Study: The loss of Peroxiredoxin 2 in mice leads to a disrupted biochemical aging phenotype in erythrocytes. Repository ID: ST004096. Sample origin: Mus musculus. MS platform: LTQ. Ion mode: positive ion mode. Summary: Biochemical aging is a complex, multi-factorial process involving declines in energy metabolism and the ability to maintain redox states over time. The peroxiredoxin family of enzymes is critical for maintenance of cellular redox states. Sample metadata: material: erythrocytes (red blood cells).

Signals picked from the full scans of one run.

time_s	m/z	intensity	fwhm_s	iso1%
348	739.5	1.3e4	4	-
348	858.0	1.2e4	3	-
348	650.1	1.0e4	5	-
348	605.6	8.0e3	6	-
348	585.2	4.8e4	2	61
348	330.1	3.3e4	6	-
348	114.2	3.0e4	11	-
348	278.3	2.9e4	6	-
348	853.4	2.6e4	5	-
348	124.1	2.2e4	7	-
348	803.4	2.0e4	5	-
348	963.5	1.9e4	4	-
348	548.3	1.8e4	2	-
348	843.0	1.7e4	8	-
348	512.1	1.7e4	4	-
348	855.5	1.5e4	7	-
348	274.2	1.5e4	4	-
348	143.1	1.4e4	5	-
348	127.2	1.3e4	7	-
348	703.9	1.2e4	3	-
348	430.0	1.2e4	3	-
348	116.2	1.1e4	6	-
348	874.3	1.1e4	3	-
348	641.8	1.1e4	2	-
348	254.2	1.1e4	8	-
348	233.1	9.8e3	4	-
348	903.6	9.1e3	3	-
349	362.2	5.1e4	2	-
349	323.5	3.9e4	7	-
349	245.1	2.2e4	11	-
349	532.2	2.1e4	3	-
349	341.3	1.7e4	6	-
349	162.1	1.1e4	14	-
349	134.2	8.7e3	6	-
349	890.3	6.7e3	7	-
349	501.5	2.7e4	2	-
349	844.5	2.3e4	4	-
349	436.5	2.3e4	6	-
349	100.2	2.2e4	16	-
349	871.4	2.1e4	5	75
349	246.1	2.0e4	13	-
349	542.3	1.7e4	4	-
349	409.7	1.6e4	4	-
349	514.3	1.2e4	4	-
349	847.6	1.0e4	10	-
349	607.9	9.8e3	5	-
349	469.5	9.3e3	5	-
349	968.0	8.5e3	3	-
349	551.5	7.5e3	4	-
349	448.3	7.4e3	2	-
349	914.5	7.0e3	4	-
350	822.5	4.4e4	9	-
350	901.3	2.0e4	4	-
350	854.2	1.9e4	7	-
350	520.2	1.4e4	2	-
350	277.3	1.2e4	5	-
350	267.1	1.1e4	6	-
350	635.7	1.0e4	5	-
350	722.5	7.6e3	8	-
350	672.2	2.4e4	7	-
350	229.2	1.8e4	7	-
350	184.1	1.8e4	6	-
350	318.2	1.6e4	15	-
350	730.6	1.4e4	2	-
350	265.2	1.4e4	9	-
350	334.3	1.3e4	9	-
350	885.5	1.2e4	3	-
350	153.2	1.2e4	23	-
350	480.1	1.1e4	5	-
350	193.1	1.1e4	5	-
350	145.2	1.1e4	6	-
350	897.4	4.4e4	4	-
350	375.3	4.2e4	3	-
350	329.3	3.5e4	3	-
350	328.3	3.1e4	2	-
350	316.1	2.9e4	8	-
350	314.2	2.3e4	4	-
350	299.2	2.2e4	15	-
350	667.5	2.1e4	3	-
350	856.5	2.1e4	6	-
350	239.2	1.9e4	5	-
350	642.5	1.7e4	2	59
350	903.2	1.7e4	3	-
350	236.2	1.7e4	6	-
350	883.0	1.6e4	3	-
350	163.1	1.5e4	15	-
350	612.2	1.4e4	5	-
350	457.4	1.1e4	4	-
350	333.3	1.1e4	6	-
350	132.2	9.8e3	6	-
350	446.2	7.6e3	3	-
350	238.2	7.5e3	8	-
350	138.2	6.6e3	4	-
351	897.7	5.2e4	5	53
351	196.1	3.5e4	12	-
351	373.2	3.3e4	1	-
351	604.6	3.1e4	4	-
351	900.3	2.9e4	5	-
351	538.3	2.6e4	4	-
351	366.1	1.7e4	7	-
351	555.6	1.6e4	6	-
351	416.2	1.4e4	4	-
351	688.3	1.3e4	4	-
351	473.3	7.8e3	5	-
351	790.5	4.9e4	5	54
351	379.3	3.0e4	3	-
351	280.2	2.6e4	12	-
351	377.2	2.6e4	10	-
351	357.2	2.6e4	3	-
351	285.3	2.4e4	5	-
351	288.2	2.2e4	7	-
351	603.9	1.9e4	2	-
351	331.2	1.9e4	11	-
351	311.3	1.7e4	11	-
351	670.5	1.6e4	5	-
351	235.1	1.6e4	9	-
351	380.2	1.5e4	6	-
351	342.3	1.5e4	1	-
351	335.5	1.4e4	6	-
351	250.2	1.2e4	13	-
352	601.5	4.1e4	2	-
352	868.0	4.0e4	4	55
352	844.6	3.7e4	2	82
352	382.2	3.3e4	11	-
352	882.5	2.8e4	3	-
352	876.4	2.1e4	6	72
352	184.3	2.0e4	8	-
352	606.2	2.0e4	3	-
352	697.4	2.0e4	3	-
352	358.2	2.0e4	7	-
352	365.5	1.9e4	8	-
352	927.9	1.7e4	6	-
352	902.4	1.5e4	8	-
352	242.2	1.4e4	10	-
352	852.4	1.4e4	5	-
352	237.3	1.3e4	4	-
352	705.3	1.3e4	4	-
352	706.7	1.3e4	3	-
352	691.5	1.3e4	6	-
352	560.5	1.2e4	5	-
352	634.8	1.2e4	4	-
352	435.5	4.7e4	9	-
352	867.5	4.3e4	6	-
352	679.7	2.9e4	3	-
352	912.3	2.2e4	5	-
352	292.2	1.8e4	6	-
352	582.1	1.7e4	2	-
352	886.4	1.7e4	5	-
352	858.4	1.6e4	3	-
352	444.4	1.6e4	2	-
352	123.1	1.5e4	9	-
352	605.6	1.5e4	8	-
352	887.8	1.4e4	4	-
352	176.1	1.2e4	17	-
352	248.1	1.2e4	4	-
352	623.8	5.3e4	5	27
352	579.5	4.9e4	2	-
352	675.4	4.8e4	4	50
352	756.4	3.9e4	3	44
352	557.6	3.5e4	2	-
352	746.4	3.0e4	2	50
352	466.2	2.7e4	3	-
352	805.6	2.6e4	5	-
352	425.4	2.6e4	2	-
352	306.5	2.4e4	6	-
352	431.3	2.3e4	7	-
352	442.4	2.2e4	8	-
352	416.5	2.2e4	4	-
352	879.9	2.2e4	3	-
352	339.4	2.0e4	2	-
352	157.2	2.0e4	7	-
352	515.5	2.0e4	4	-
352	706.1	1.8e4	5	-
352	218.1	1.7e4	10	-
352	258.2	1.6e4	10	-
352	289.4	1.6e4	4	-
352	447.2	1.5e4	8	-
352	698.5	1.5e4	5	-
352	471.5	1.5e4	7	-
352	475.4	1.4e4	5	-
352	851.5	1.4e4	2	-
352	220.1	1.2e4	7	-
353	625.5	3.8e4	2	-
353	410.3	3.6e4	2	-
353	367.4	2.6e4	13	-
353	457.2	1.7e4	3	-
353	303.2	1.6e4	9	-
353	732.2	1.5e4	4	-
353	350.4	1.3e4	10	-
353	578.3	1.2e4	3	-
353	588.6	9.0e3	4	-
353	535.5	5.3e4	2	-
353	926.7	4.9e4	2	-
353	206.2	3.0e4	14	-
353	823.5	2.7e4	5	-
353	208.2	2.5e4	5	-
353	678.4	1.7e4	5	-
353	403.4	1.6e4	8	-
353	481.3	1.6e4	5	-
353	752.4	1.4e4	8	-
